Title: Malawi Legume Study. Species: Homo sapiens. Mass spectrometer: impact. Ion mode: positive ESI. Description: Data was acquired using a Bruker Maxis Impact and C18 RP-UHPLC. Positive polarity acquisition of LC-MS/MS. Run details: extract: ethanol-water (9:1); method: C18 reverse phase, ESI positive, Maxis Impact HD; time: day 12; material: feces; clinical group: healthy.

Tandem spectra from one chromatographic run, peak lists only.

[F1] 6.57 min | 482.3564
strong (>30%): 482.3610 341.3040 184.0758 104.1065
medium (5-30%): 480.3489 464.3246 441.3769 423.3561 421.2754 342.3079 339.2929 339.2460 217.1976 207.0738 175.1474 142.0211 124.9972 86.0929 81.0707
weak (<5%): 454.0912 453.2746 395.1766 310.3127 248.2004 243.1329 182.8544 139.0405 111.0761

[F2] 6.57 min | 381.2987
strong (>30%): 381.3004
medium (5-30%): 379.3345 368.0011 363.3424 363.2927 361.2563 346.2989 340.2228 337.1378 319.3182 277.2709 265.0193 248.1737 247.9284 203.1815 199.1124 196.0308 177.0177 175.1105 156.0726 154.9612 147.0366 144.0918 139.0409 137.1331 99.1181 97.1028
weak (<5%): 329.7169

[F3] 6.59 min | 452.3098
strong (>30%): 452.3154 313.2736
medium (5-30%): 450.2949 450.1884 436.2854 434.3033 339.2626 317.2031 314.2781 307.6637 299.3272 299.1994 298.3044 282.2802 281.3024 280.3015 173.0179 142.0280 140.0669 125.1335
weak (<5%): 373.2285 337.2412 305.8874 239.2486 149.0107 131.0759 96.0913 81.0672

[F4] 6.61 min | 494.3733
strong (>30%): 336.7473 336.2422
medium (5-30%): 494.3768 492.3321 391.2335 378.3042 377.3109 373.2346 354.3091 353.3112 345.2476 337.7503 337.2457 317.2023 313.2752 299.1878 224.1364 223.0521 185.0736 184.0720 176.9937 149.0090 139.0378 131.0011 121.0326 104.1066
weak (<5%): 433.2743 318.1978

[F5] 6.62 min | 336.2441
strong (>30%): 336.2450
medium (5-30%): 334.3273 319.3006 317.2780 317.1994 316.1807 310.2869 307.1540 299.2348 299.1907 290.8871 265.2174 244.2346 237.9250 225.2254 223.0414 191.1480 176.9976 167.0215 150.0149 143.0264 131.0026 129.1021 123.1169 116.9923 112.0246 105.0322 91.0529

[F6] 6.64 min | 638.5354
strong (>30%): 322.2717
medium (5-30%): 340.2558 339.2527 337.1012 323.2757
weak (<5%): 582.3865 571.4406 515.1678 494.3777 493.3318 478.2450 477.2203 459.3010 450.7823 421.0417 420.2241 389.2701 355.2326 332.6705 322.2342 321.2494 319.1802 302.1284 275.1434 248.1413 229.2153 177.1150 133.0851

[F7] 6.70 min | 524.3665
strong (>30%): 524.3661 184.0729
medium (5-30%): 522.3494 481.3667 465.2198 341.3033 327.2045 185.0774 173.0245 104.1071
weak (<5%): 509.3997 504.3599 502.1844 494.7866 457.2552 354.3256 345.1894 340.9243 340.2978 337.2700 246.9970 221.1352 176.9704 161.1312 135.1166 124.9998 111.1174 106.0500

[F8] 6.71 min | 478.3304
strong (>30%): 478.3320 341.3075 324.3285 306.3094 104.1079
medium (5-30%): 476.2980 476.2574 469.3780 458.2950 433.2794 415.2280 370.3792 342.3051 339.2916 308.2952 306.2767 275.1921 241.1288 184.0753 165.0058 155.0074 139.0409 135.1187 124.9981 112.1085 107.0876 105.1132 97.1011

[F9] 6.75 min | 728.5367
strong (>30%): 377.2668 374.2589
medium (5-30%): 552.4009 551.8995 551.3969 378.2697 375.2615 374.7604 337.2067
weak (<5%): 319.1957 243.1443

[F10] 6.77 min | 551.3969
strong (>30%): 374.7594 374.2576
medium (5-30%): 551.4019 393.2204 375.2661 355.2251 338.2025 337.2047 319.1983 243.1411 206.1254 197.1195 184.0725 130.9994 95.0852 81.0684
weak (<5%): 395.2632 394.7547 374.8182 365.1547 338.2731 249.1198 223.0540 152.1556 149.0083 139.0401 121.1018 112.0289

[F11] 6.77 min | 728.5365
strong (>30%): 377.2670
medium (5-30%): 551.9084 551.3986 378.2701 374.7649 374.2578
weak (<5%): 552.3964 549.4022 375.2595 338.2111 337.2025 243.1423 184.0730

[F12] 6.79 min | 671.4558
strong (>30%): 671.4559 348.2874 347.2545 337.2061 335.1890 317.1825
medium (5-30%): 617.3862 533.3467 397.7527 395.1543 393.2280 377.2682 350.2842 349.2923 349.2556 338.2061 336.1956 323.1933 320.8966 319.1996 318.2139 318.1866 317.1445 301.1849 286.0708 269.2101 163.1026 140.0730

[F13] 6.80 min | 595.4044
strong (>30%): 335.1902 317.1801
medium (5-30%): 336.1920 318.1855
weak (<5%): 593.4756 358.2066 353.2013 339.1800 337.1872 317.3905

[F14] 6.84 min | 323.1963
strong (>30%): 323.1956 321.3244
medium (5-30%): 321.2397 319.1636 317.1831 307.2597 297.7047 284.1507 281.2017 280.2328 279.2584 279.2291 250.2545 241.1108 237.1136 233.2346 233.0979 213.1925 209.1513 202.9039 184.0733 177.1541 137.0578 134.9830 105.0719 81.0651
weak (<5%): 180.0217

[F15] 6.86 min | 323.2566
strong (>30%): 323.2574 321.3259
medium (5-30%): 257.0565 185.0853 165.0400
weak (<5%): 303.1990 297.1198 296.0929 295.1111 294.2806 278.2448 247.2305 231.9154 227.0544 140.0713 139.1177 139.0381 88.0396

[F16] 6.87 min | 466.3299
strong (>30%): 466.3349 294.3165
medium (5-30%): 464.3071 446.3006 423.1981 347.2599 328.3028 327.2908 314.2930 313.3309 312.3270 297.2962 295.3290 293.3089 278.2612 248.0881 226.0217 198.0356 191.1147 173.0167 169.0255 155.0114 149.1379 140.0717 139.0408 125.0013 111.0472 84.0868

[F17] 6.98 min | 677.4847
strong (>30%): 677.4813
medium (5-30%): 674.4875 630.2858 539.5275 538.5074 537.5062 519.6161 465.2744 427.2112 426.2327 422.2872 415.2342 385.0331 345.2074 327.1819 308.2844 267.0985 220.0382 198.9613 185.0809 184.0714 173.0281
weak (<5%): 675.5519 628.3446 622.0480 520.5079 427.7468 357.1521

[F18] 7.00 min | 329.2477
strong (>30%): 329.2516
medium (5-30%): 313.2735 311.2335 310.2654 306.2637 293.2235 267.2222 264.0226 229.1593 219.1433 201.1680 189.1689 173.1274 171.1084 165.0921 159.1185 155.9776 150.0116 149.1271 139.0782 129.0667 125.0963 121.1018 109.1036 107.0838 95.0847 93.0677 85.1037

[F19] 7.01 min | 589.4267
strong (>30%): 589.4277
medium (5-30%): 409.3481 186.0644
weak (<5%): 560.1707 532.2781 502.2722 477.3558 456.2929 431.9362 431.7572 427.3637 378.2964 341.2401 329.1978 327.2878 327.2554 313.2776 293.2080 248.1157 239.1496 181.0228 180.1044 163.1140 140.0669 121.0987 118.0747 98.9842 80.9472

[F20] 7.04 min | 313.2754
strong (>30%): 313.2760
medium (5-30%): 297.2823 295.1342 287.6930 280.1146 271.1804 258.2335 257.2439 247.2466 237.0914 209.1139 149.0621 141.0867 117.0917 104.1056 97.1025 85.0997

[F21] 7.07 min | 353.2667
strong (>30%): 353.2659
medium (5-30%): 351.2208 338.3408 184.0740 179.1508
weak (<5%): 344.3794 337.2807 332.8342 331.1068 264.2646 263.2435 221.1454 203.1735 189.1696 188.9896 186.0765 153.1274 137.0915 135.1162 133.1049 117.0741 109.0989 90.0538

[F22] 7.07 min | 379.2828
strong (>30%): 379.2809 377.2669
medium (5-30%): 358.1933
weak (<5%): 377.3638 376.7693 376.1952 361.3259 359.3664 345.2195 340.2314 335.1854 333.3293 314.3031 303.2212 302.1222 298.9507 298.1573 289.0422 223.0428 219.1541 199.0806 187.1486 187.0221 167.0002 164.0045 157.0207 149.1340 140.0663

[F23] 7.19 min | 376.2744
strong (>30%): 376.2750 339.2210
medium (5-30%): 357.3039 357.2332 341.2294 340.2216 339.2919 283.2560 266.2566 265.2505 223.0488 167.0301 155.0107 136.1177 131.0002 112.0280 83.0838
weak (<5%): 358.2334 340.2928 335.1652 321.2221 313.1898 275.1964 269.1389 250.8340 245.1540 149.0186 139.0381

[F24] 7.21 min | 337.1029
strong (>30%): 337.1045
medium (5-30%): 335.3410 335.3061 320.0359 308.8904 292.2774 277.1668 271.0889 269.1114 240.9894 237.0157 204.0261 201.0687 201.0173 184.9858 167.0423 155.0596 132.0066 122.0587 111.1145 93.0678 85.0958
weak (<5%): 321.1991 253.0695 253.0350 221.1473 201.1618 188.0788

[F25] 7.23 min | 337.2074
strong (>30%): 337.2053 335.3395 335.3041 335.2282 335.1660 269.0897 267.0860 213.0296 202.0432 189.0020 174.9904
medium (5-30%): 322.3498 316.0847 293.2649 261.0859 255.0643 252.0670 227.7400 221.0273 170.9850 165.0188 159.0140 152.9970 143.0024 130.9831 123.0910 99.1144 97.0343

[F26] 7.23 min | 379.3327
strong (>30%): 379.3328 337.1685 319.1949
medium (5-30%): 377.2740 377.2419 375.8994 361.3444 361.3176 357.2410 356.1696 355.6768 341.1545 339.2126 339.1454 337.2064 331.3223 329.1888 283.0934 219.1699 197.0897 182.9676 176.7948 141.0676 139.9604 139.0412 131.0856 123.0962 118.9212

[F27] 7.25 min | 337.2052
strong (>30%): 337.2056 335.3483 335.3132 335.1714 292.2671 269.0945 267.0909 250.1311 199.0007
medium (5-30%): 311.1318 296.1531 292.1909 271.0916 268.0964 250.1897 215.0193 212.0297 193.0233 188.9922 174.9939 171.0284 170.9970 163.0034 157.0178 156.9957 149.1342 99.0834 81.0694

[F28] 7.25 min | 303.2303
strong (>30%): 303.2311
medium (5-30%): 263.2058 245.9781 245.2286 233.9776 89.0603
weak (<5%): 300.0649 294.0291 287.2356 174.9287 165.1248 161.0993 149.0136 111.1187 107.0884

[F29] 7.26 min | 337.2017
strong (>30%): 337.2049 335.3382 271.1086
medium (5-30%): 335.1814 335.1590 326.6606 318.2213 296.1627 292.9116 292.2618 287.1230 283.0990 273.0014 269.1038 267.0998 264.2411 245.9019 230.0474 211.0245 189.0069 185.0058 184.0762 176.9864 155.0002 83.0841

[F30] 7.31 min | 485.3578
strong (>30%): 485.3585 314.2752 313.2740
medium (5-30%): 483.3732 482.3991 482.3401 461.1405 453.1954 445.2189 421.2931 351.1480 341.3036 334.9970 313.2221 293.2389 271.8668 239.2397 188.0678 173.0190 155.0094 145.0850 127.0770
weak (<5%): 467.3475 377.3566 346.1850 247.0612 129.0475 95.0080

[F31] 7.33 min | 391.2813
strong (>30%): 391.2812
medium (5-30%): 389.2517 373.3142 371.2593 256.1487 133.0971
weak (<5%): 389.3892 375.3395 374.3218 373.2647 372.1755 363.2243 362.2001 325.2072 314.2849 309.9934 283.2840 256.9646 247.2461 245.2034 238.0773 223.0894 195.1160 189.1471 183.0694 179.0873 159.0880 127.0364

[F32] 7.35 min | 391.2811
strong (>30%): 391.2803
medium (5-30%): 374.3198 373.3239 372.2153 363.2275 345.3356 345.2071 220.1974 177.1129 177.0960 175.0894 154.9991 118.0707
weak (<5%): 373.2820 371.3484 347.3028 331.9790 329.2376 305.2262 288.2449 269.0596 245.2300 221.0055 214.9225 187.0075 180.1178 151.0871 122.0166

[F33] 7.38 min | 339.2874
strong (>30%): 339.2844 337.1028
medium (5-30%): 337.2229 337.1645 329.6830 307.2636 294.0936 277.2120 207.0343 187.0325 181.9152 168.9993 149.1293 111.1122 109.1035 81.0680
weak (<5%): 316.1335 80.9459

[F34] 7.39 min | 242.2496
strong (>30%): 242.2496
medium (5-30%): 218.1422 215.1461 201.1824 146.0850 131.1453 125.1322 85.0987 83.0862

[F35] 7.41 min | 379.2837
strong (>30%): 379.2846
medium (5-30%): 377.3230 361.3211
weak (<5%): 377.3886 373.2234 362.3201 360.2855 350.3358 347.2762 344.2053 335.2655 321.3088 317.2968 305.2415 294.1755 226.0997 219.2108 184.0774 182.9668 163.1498 161.1038 155.0078 153.0182 149.0986 127.1459 118.0853 97.0261 90.9778

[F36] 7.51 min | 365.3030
strong (>30%): 365.3045
medium (5-30%): 363.2868
weak (<5%): 363.2178 363.1916 347.3033 307.1583 278.2495 275.2497 275.0626 255.8357 242.2084 223.0837 204.0307 203.0211 191.0057 189.0097 188.9881 185.0225 182.9946 169.1000 167.0017 157.0921 154.9885 154.9442 133.0142 131.0040 126.0541 121.1017

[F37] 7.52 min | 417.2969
strong (>30%): 417.2982
medium (5-30%): 400.2846 399.2739 381.2763 351.2887 181.0880 173.0969 155.1427 131.0325
weak (<5%): 415.2260 398.2419 378.3071 377.3031 361.3119 351.2147 349.2396 325.2403 312.3170 287.2348 283.0119 246.0412 175.1405 132.1044 130.0788

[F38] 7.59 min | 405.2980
strong (>30%): 405.2995
weak (<5%): 388.2053 365.1367 361.3213 360.3165 360.2697 359.9708 357.2395 347.1780 341.2228 339.2227 339.1348 338.1152 337.2166 333.3322 304.2359 303.2300 286.9331 277.0250 243.1300 224.8248 195.1076 194.1011 183.1142 166.0838 151.1334 139.0390 125.0953

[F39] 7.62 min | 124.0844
strong (>30%): 124.0868
medium (5-30%): 116.9711 83.0611
weak (<5%): 115.9563

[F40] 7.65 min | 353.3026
strong (>30%): 353.3043
medium (5-30%): 351.2914 337.3089 336.2970 333.3229 331.2663 299.2796 282.8698 279.0708 236.2435 235.1494 193.0916 165.1580 157.1268 143.1076 130.0668 97.1029
weak (<5%): 296.2970 274.0913 265.2519 261.2291 230.0867 181.1378 177.1080 97.0426 95.0826

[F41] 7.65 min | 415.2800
strong (>30%): 415.2814 327.2306
medium (5-30%): 413.1389 412.3996 412.3565 405.8114 397.3552 395.3663 347.3496 329.2261 328.2413 327.1791 327.1460 313.2112 247.2397 240.9247 240.1877 237.1242 215.1715 195.1416 195.0822 179.1430 175.0291 147.1153 133.0258 130.0858
weak (<5%): 199.1034 105.0704

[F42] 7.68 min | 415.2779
strong (>30%): 415.2802 327.2226 151.0788
medium (5-30%): 410.2246 366.2395 354.2438 332.1120 329.2291 328.2389 328.2069 308.2680 273.1192 265.2553 207.1249 205.1200 205.0367 191.1109 177.0034 172.1228 165.0933 165.0743 161.0606 150.0303 133.0251 132.0963 111.1194 99.0818 95.0834

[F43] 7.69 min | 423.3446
strong (>30%): 423.3451
medium (5-30%): 421.2963 421.2293 267.2739 229.1997
weak (<5%): 407.2061 353.7035 353.2475 347.2772 333.3349 323.2774 317.8437 270.2812 264.0082 255.1993 227.2009 222.0516 186.1406 167.1412 155.0176 151.1145 149.0424 149.0274 148.9348 140.9866 123.1199 121.1033 86.0955

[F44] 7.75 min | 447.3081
strong (>30%): 447.3082
medium (5-30%): 445.3878 445.2803 445.2478 427.3568 409.0095 378.1820 365.3135 363.0496 345.3045 318.2558 278.2723 245.1075 216.0605 195.1191 176.9617 175.1452 139.0441 98.9814
weak (<5%): 431.3154

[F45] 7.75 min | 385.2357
strong (>30%): 385.2360
medium (5-30%): 383.1721 368.3989 366.2346 349.3785 339.3422 338.8065 338.3582 323.6815 321.3192 294.2869 293.2787 275.2410 255.2322 145.0909 129.0892 123.0833 111.0797 110.1034 95.0878 93.0689 81.0708
weak (<5%): 383.2128 109.1049

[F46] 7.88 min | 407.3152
strong (>30%): 407.3150
medium (5-30%): 390.3441 373.1775 369.3789 361.3346 354.8666 303.2885 248.9094 225.1006 219.1943 203.1831 184.8894 171.1137 163.1486 139.0421 120.0784
weak (<5%): 353.8272 347.3394 332.3089 317.2898 308.9191 305.2481 282.2050 264.2824 184.0700 183.0611 181.1205 135.1148

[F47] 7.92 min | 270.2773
strong (>30%): 270.2799
medium (5-30%): 252.2760 172.9740 125.0930

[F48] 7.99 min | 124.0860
strong (>30%): 124.0870
weak (<5%): 116.9763 115.9645 107.0600

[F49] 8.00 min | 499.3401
strong (>30%): 499.3388
medium (5-30%): 497.4278 497.3748 497.3454 496.4611 496.3397 496.2144 481.3321 445.2552 404.7251 396.3346 382.3257 324.2041 309.1708 257.2263 189.0506 170.1099 139.0427 137.0456 106.9698 88.0408
weak (<5%): 391.2316 362.9329 334.2749 320.8668 313.2689 300.2835 162.9093

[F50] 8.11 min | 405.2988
strong (>30%): 405.2961
medium (5-30%): 403.4087 403.3165 385.2226 367.2073 363.1733 360.3189 359.2177 345.3230 331.2661 309.1957 297.2571 281.9995 264.2644 252.8482 243.0426 241.2163 217.1297 195.1167 193.0330 184.8872 163.0281 139.0296
weak (<5%): 361.1303 269.2309 128.9536

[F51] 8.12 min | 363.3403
strong (>30%): 363.3371
medium (5-30%): 361.3126 346.3198 345.3254 345.2545 333.3340 320.2854 226.9470 175.1241 167.1153 154.0703 153.1056 149.1112 147.0925 135.0883 82.9443
weak (<5%): 348.3332 323.1093 321.0555 282.8044 276.2564 220.1949 180.1285 179.1206 154.1064 151.0337 137.1065 99.1199
